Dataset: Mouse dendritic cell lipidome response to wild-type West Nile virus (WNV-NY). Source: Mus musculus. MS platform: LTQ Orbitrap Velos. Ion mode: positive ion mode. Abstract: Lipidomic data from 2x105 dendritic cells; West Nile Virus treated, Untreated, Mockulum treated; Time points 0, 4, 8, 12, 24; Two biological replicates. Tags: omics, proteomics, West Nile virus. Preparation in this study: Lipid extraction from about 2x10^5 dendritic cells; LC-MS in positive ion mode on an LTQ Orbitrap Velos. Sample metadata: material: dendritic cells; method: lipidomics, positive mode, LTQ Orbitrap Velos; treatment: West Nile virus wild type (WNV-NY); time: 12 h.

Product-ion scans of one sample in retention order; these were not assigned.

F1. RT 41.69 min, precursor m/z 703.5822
50-100%: 183.999. 20-50%: 685.581. 5-20%: 647.148. 0-5%: 365.292, 390.348, 391.354, 420.350, 659.033.

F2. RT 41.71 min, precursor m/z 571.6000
50-100%: 285.227, 286.266, 287.302. 20-50%: 284.326, 288.242, 515.255, 553.384. 5-20%: 365.164, 429.783, 554.319.

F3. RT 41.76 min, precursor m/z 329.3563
50-100%: 98.985. 20-50%: 195.038, 268.266. 5-20%: 185.210, 284.297, 309.843, 324.967. 0-5%: 101.867, 109.102, 165.085.

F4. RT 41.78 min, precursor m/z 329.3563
50-100%: 253.043, 268.235, 311.159. 20-50%: 250.957. 5-20%: 135.114, 269.164, 273.298, 283.298, 312.170, 319.855.

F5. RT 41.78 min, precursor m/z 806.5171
50-100%: 806.516. 20-50%: 184.075. 5-20%: 370.178, 588.347. 0-5%: 152.008, 219.177, 241.159.

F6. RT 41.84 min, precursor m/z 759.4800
50-100%: 184.025. 20-50%: 185.075, 524.318, 630.334. 5-20%: 219.199, 430.175, 468.237, 504.185, 741.403, 742.292.

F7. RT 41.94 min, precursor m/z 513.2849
50-100%: 161.065, 307.116. 20-50%: 109.033, 131.054, 143.054, 215.085, 289.105, 339.157, 457.193, 513.285.

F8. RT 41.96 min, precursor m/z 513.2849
50-100%: 307.100. 20-50%: 289.052. 5-20%: 142.916, 161.092, 357.178, 395.294, 413.306, 457.221. 0-5%: 215.023, 259.025.

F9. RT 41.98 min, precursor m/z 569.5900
50-100%: 284.294, 285.293. 20-50%: 286.295.

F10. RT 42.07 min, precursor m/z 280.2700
50-100%: 280.267. 20-50%: 245.229, 263.240. 5-20%: 109.102. 0-5%: 95.087, 114.093, 123.118, 128.108, 151.150, 165.166.

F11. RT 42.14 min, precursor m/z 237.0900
50-100%: 116.969, 195.038. 5-20%: 134.980. 0-5%: 152.991, 237.086.

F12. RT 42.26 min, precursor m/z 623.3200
50-100%: 623.324. 5-20%: 433.158, 434.162, 435.164. 0-5%: 147.118, 148.122, 245.000, 295.113, 377.095, 378.099.

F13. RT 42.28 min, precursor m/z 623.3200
50-100%: 434.169, 623.315. 20-50%: 433.162, 566.332, 567.313. 5-20%: 378.117, 417.175, 435.169, 510.218, 511.216.

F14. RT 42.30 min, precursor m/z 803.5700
50-100%: 219.204, 220.172, 786.526. 20-50%: 221.154. 5-20%: 203.165, 561.507, 730.564, 785.480. 0-5%: 204.172, 674.540.

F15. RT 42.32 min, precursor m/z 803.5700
50-100%: 219.126, 220.151. 20-50%: 221.147, 786.421. 5-20%: 203.081, 729.482, 730.559, 785.231. 0-5%: 204.170, 771.953.

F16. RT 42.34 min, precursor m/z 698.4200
50-100%: 681.530. 20-50%: 311.285, 642.377. 5-20%: 452.222, 508.292.

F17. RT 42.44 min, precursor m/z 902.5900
50-100%: 603.548. 20-50%: 885.853. 5-20%: 311.240, 450.299, 452.405, 507.957, 605.715, 629.613, 659.670, 884.839.

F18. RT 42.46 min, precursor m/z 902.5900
50-100%: 603.618. 20-50%: 311.286. 5-20%: 601.498, 605.620, 621.013, 631.716, 707.336, 884.362, 885.730. 0-5%: 586.699.

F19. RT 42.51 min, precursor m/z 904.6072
50-100%: 621.378. 20-50%: 887.803. 5-20%: 311.388, 468.026, 575.707, 604.639, 709.600, 884.767. 0-5%: 308.934, 390.232.

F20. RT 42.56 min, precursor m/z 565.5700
50-100%: 282.234, 509.208. 20-50%: 284.257. 5-20%: 271.176, 279.111, 281.282, 309.331, 335.121, 453.138. 0-5%: 241.214.

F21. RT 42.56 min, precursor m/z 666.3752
50-100%: 621.317. 20-50%: 509.190. 5-20%: 271.208, 279.117, 335.180, 433.158, 453.127, 565.253. 0-5%: 215.145, 223.054.

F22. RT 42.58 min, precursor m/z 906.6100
50-100%: 623.611. 20-50%: 605.770, 850.531, 888.515, 889.797. 5-20%: 551.115, 596.026, 621.708, 786.620, 821.479.

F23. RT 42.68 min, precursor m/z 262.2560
50-100%: 244.250, 245.295. 20-50%: 147.167, 193.219, 217.130, 219.017. 5-20%: 149.079, 150.143, 189.216, 221.081.

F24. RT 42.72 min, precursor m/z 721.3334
50-100%: 665.301. 5-20%: 369.184, 515.172, 609.294, 633.308, 689.369.

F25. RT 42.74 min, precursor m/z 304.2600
50-100%: 286.229, 287.197. 20-50%: 151.104, 227.158, 266.260, 268.328. 5-20%: 135.093, 204.257, 240.144, 244.267.

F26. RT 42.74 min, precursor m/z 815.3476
50-100%: 311.298. 20-50%: 117.056, 312.301. 5-20%: 184.075. 0-5%: 195.038.

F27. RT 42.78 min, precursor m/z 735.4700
50-100%: 184.115, 494.252. 20-50%: 622.342, 718.614. 5-20%: 185.046, 400.182, 546.351, 550.352, 700.467, 717.377.

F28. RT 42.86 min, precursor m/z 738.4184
50-100%: 738.417. 5-20%: 213.127, 548.279. 0-5%: 191.145, 530.266, 532.285.

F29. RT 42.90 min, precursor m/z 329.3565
50-100%: 99.027. 20-50%: 98.985. 5-20%: 175.017, 195.038, 268.266, 273.037, 329.361. 0-5%: 116.969.

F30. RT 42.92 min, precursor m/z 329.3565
50-100%: 250.946, 252.926, 311.179. 20-50%: 99.035, 175.040, 268.327, 273.137. 5-20%: 176.005, 251.919, 269.236.

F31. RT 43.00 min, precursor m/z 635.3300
50-100%: 163.113, 219.177, 467.143, 523.206. 20-50%: 271.209, 279.117, 361.100, 579.270. 5-20%: 215.146, 335.181.

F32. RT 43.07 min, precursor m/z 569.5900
50-100%: 284.255, 285.257. 20-50%: 286.233. 5-20%: 513.224.

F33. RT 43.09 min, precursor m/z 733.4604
50-100%: 184.045. 20-50%: 621.347, 699.463, 717.562. 5-20%: 185.037, 549.620, 605.268, 716.086, 716.866. 0-5%: 661.366.

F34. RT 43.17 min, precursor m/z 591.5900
50-100%: 282.197, 310.253. 5-20%: 573.542. 0-5%: 574.538.

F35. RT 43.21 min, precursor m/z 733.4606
50-100%: 183.999, 604.287, 698.348, 716.298. 20-50%: 660.495. 5-20%: 185.003, 578.946, 592.695, 642.379. 0-5%: 675.263.

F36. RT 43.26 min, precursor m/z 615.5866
50-100%: 559.108, 597.482, 598.617, 606.837. 20-50%: 183.168, 570.486, 607.560. 5-20%: 311.141, 354.995, 427.393.

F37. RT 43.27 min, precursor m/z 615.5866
50-100%: 559.299, 598.438, 606.946. 20-50%: 358.294, 444.538, 584.781, 607.554. 5-20%: 468.354, 580.363, 597.378.

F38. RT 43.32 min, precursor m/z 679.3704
50-100%: 183.938, 235.180, 491.579, 531.413, 579.472, 621.489, 635.458, 661.469, 662.513, 671.050.

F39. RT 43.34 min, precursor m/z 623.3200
50-100%: 623.323. 20-50%: 434.161. 5-20%: 433.158, 435.164. 0-5%: 147.118, 148.122, 245.000, 296.115, 377.095, 378.098.

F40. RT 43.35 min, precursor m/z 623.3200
50-100%: 433.187, 434.186, 567.327. 20-50%: 417.196, 435.179, 510.260, 511.241, 566.358. 5-20%: 336.188, 378.123.

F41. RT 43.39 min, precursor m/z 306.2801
50-100%: 306.281. 20-50%: 250.065. 0-5%: 289.256.

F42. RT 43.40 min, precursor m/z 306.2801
50-100%: 250.150. 20-50%: 289.293. 5-20%: 165.118, 210.123, 287.731, 306.282. 0-5%: 152.060, 218.075, 224.239, 290.143.

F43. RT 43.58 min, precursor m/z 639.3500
50-100%: 583.254. 20-50%: 527.192. 5-20%: 329.287, 331.134, 387.196, 394.094, 395.096, 433.159, 526.189, 582.251.

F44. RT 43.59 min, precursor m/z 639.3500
50-100%: 583.239. 20-50%: 582.295, 622.358. 5-20%: 433.194, 484.437, 584.321, 621.478, 627.679. 0-5%: 387.233.

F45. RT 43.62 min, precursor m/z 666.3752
50-100%: 621.317. 20-50%: 509.190. 5-20%: 271.208, 279.117, 335.180, 453.127, 565.254. 0-5%: 433.159.

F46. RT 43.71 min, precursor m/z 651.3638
50-100%: 353.191, 595.302, 651.364. 5-20%: 165.033, 241.065, 297.128, 539.238. 0-5%: 165.093, 243.117.

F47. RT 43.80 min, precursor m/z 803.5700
50-100%: 219.093, 220.114. 20-50%: 785.880, 786.643. 5-20%: 203.178, 221.106, 674.109, 730.361. 0-5%: 655.459, 745.416.

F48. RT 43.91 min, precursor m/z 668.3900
50-100%: 623.323. 20-50%: 511.196. 5-20%: 510.194, 567.259, 622.319. 0-5%: 280.121, 311.298, 336.184, 566.256, 612.301.

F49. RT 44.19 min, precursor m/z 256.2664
50-100%: 238.271. 20-50%: 102.080, 196.193, 228.279. 5-20%: 116.056, 130.167, 154.100, 158.133, 183.170, 186.132.

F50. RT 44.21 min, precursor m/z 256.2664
50-100%: 88.098, 102.098, 239.252. 20-50%: 70.040, 144.129, 202.169, 221.238. 5-20%: 176.029, 191.955, 228.232.

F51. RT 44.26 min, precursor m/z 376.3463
50-100%: 321.032. 20-50%: 245.000, 320.116. 5-20%: 91.055, 147.022, 151.016, 163.018, 223.056, 264.054, 300.716.

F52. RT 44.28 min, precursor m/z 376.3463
50-100%: 321.060. 20-50%: 320.241. 5-20%: 250.264, 263.156, 319.236, 359.380, 372.177. 0-5%: 124.093, 302.138, 344.354.

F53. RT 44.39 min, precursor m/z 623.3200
50-100%: 623.324. 20-50%: 434.162. 5-20%: 433.159, 435.165. 0-5%: 147.119, 245.000, 295.113, 296.116, 377.095, 378.099.

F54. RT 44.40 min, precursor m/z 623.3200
50-100%: 433.213, 434.199, 567.317. 20-50%: 417.206, 435.162, 510.244, 511.243, 566.330. 5-20%: 336.174, 378.122.

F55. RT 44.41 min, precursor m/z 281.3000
50-100%: 264.285, 265.222. 20-50%: 246.176, 247.272. 5-20%: 111.132, 163.178, 183.226, 226.167, 263.268, 266.216.

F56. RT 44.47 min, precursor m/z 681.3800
50-100%: 622.517. 20-50%: 310.206, 311.275, 323.261, 397.391, 475.351, 651.643, 663.788. 5-20%: 474.246, 621.401.

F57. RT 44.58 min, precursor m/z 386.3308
50-100%: 311.086. 20-50%: 326.186. 5-20%: 95.087, 149.134, 293.075, 297.282, 368.342. 0-5%: 161.135, 239.036, 278.005.

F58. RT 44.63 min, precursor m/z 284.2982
50-100%: 267.314. 20-50%: 88.065, 249.287. 5-20%: 102.123, 116.151, 121.074, 144.096, 172.169. 0-5%: 150.106, 154.107.

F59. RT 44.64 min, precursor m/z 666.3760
50-100%: 509.190, 621.317. 20-50%: 223.054, 279.117, 433.159, 453.128. 5-20%: 215.145, 271.209, 335.181, 565.254.

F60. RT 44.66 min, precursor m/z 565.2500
50-100%: 509.188. 5-20%: 271.147, 279.058, 335.140, 453.123. 0-5%: 215.130, 241.221, 509.798.
